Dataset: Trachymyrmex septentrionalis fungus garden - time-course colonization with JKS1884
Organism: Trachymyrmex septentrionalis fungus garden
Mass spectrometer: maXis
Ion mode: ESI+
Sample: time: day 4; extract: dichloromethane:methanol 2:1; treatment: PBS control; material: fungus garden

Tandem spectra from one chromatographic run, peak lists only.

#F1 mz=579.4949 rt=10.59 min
strong (>30%): 579.493
medium (5-30%): 282.282 324.367 576.644
weak (<5%): 105.082 114.099 170.196 171.111 239.240 268.296 270.313 283.279 284.292 289.291 296.328 299.285 326.378 328.356 353.402 411.317 520.538 576.603 577.664

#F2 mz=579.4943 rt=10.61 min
strong (>30%): 579.494
medium (5-30%): 324.363
weak (<5%): 110.108 145.031 177.054 181.111 195.064 196.074 244.135 256.270 268.312 272.299 282.279 294.321 295.298 296.330 312.357 314.299 314.353 324.334 325.359 326.370 338.387 426.429 553.605 562.626 576.634 577.649

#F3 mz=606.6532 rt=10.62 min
strong (>30%): 606.656
medium (5-30%): 267.268 282.312 284.289 352.401 604.633 604.686
weak (<5%): 123.045 255.091 268.290 272.289 277.185 284.325 285.329 285.920 294.311 296.331 297.338 308.162 314.294 327.165 338.383 339.375 356.392 369.140 520.581 522.571 590.643

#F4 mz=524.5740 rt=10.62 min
strong (>30%): 268.299 352.360 522.591 524.573
medium (5-30%): 97.109 99.085 139.102 202.110 212.235 225.223 267.272 270.281 270.319 272.290 282.320 296.332 297.340 300.322 301.334 334.347 340.341 353.362 354.368 370.369 437.481 506.570
weak (<5%): 137.121 284.332

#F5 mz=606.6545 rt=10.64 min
strong (>30%): 606.653
medium (5-30%): 109.105 270.322 282.310 284.293 296.327 323.328 352.394 603.441
weak (<5%): 126.007 267.259 269.276 300.287 340.389 354.410 563.514 588.548 590.663

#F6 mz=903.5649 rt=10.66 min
strong (>30%): 519.240 520.246 521.248 606.281 607.288 903.568
medium (5-30%): 460.223 461.226 492.252 493.252 505.219 515.246 522.254 547.273 548.279 549.277 575.262 576.266 578.278 593.279 594.280 608.294 635.287 703.346 885.543 886.562 887.568
weak (<5%): 888.580

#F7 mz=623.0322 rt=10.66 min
strong (>30%): 300.326 393.970 477.986 540.003 558.012 623.033
medium (5-30%): 212.918 280.305 287.931 289.942 300.285 301.326 329.964 331.952 352.946 354.941 395.981 413.973 414.006 415.965 455.982 475.996 478.975 540.998 542.020 620.647 620.700 621.415

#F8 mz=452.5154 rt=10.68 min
strong (>30%): 452.516
medium (5-30%): 282.316 284.336 300.326
weak (<5%): 95.053 100.115 105.076 127.116 155.143 181.086 198.226 200.236 212.244 226.257 228.234 282.254 283.315 284.304 293.178 301.327 318.793 326.344 349.277 356.398 450.503

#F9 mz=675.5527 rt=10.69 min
strong (>30%): 675.550
medium (5-30%): 356.386
weak (<5%): 95.094 110.105 121.068 133.067 137.133 149.133 253.111 254.282 270.316 298.185 300.325 301.243 319.302 352.385 375.199 431.205 673.518

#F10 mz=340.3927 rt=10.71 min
strong (>30%): 340.392
medium (5-30%): 254.288 272.296 310.342
weak (<5%): 127.150 128.148 253.146 256.304 282.313 338.368

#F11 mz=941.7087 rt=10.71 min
strong (>30%): 765.524 766.525 835.603 836.614 853.617 854.621
medium (5-30%): 247.130 335.219 461.361 541.385 600.399 611.464 617.411 629.466 630.487 641.481 671.481 683.476 701.498 713.493 716.505 735.517 753.524 781.526 823.598 855.628 924.695 941.710

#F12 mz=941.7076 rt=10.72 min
strong (>30%): 335.218 765.528 835.609 836.608 853.620 854.616
medium (5-30%): 317.202 377.264 505.281 541.371 597.375 611.459 614.411 629.471 641.479 670.482 683.486 684.482 684.518 701.487 713.500 740.589 753.550 766.526 837.621 855.618 855.641 941.699
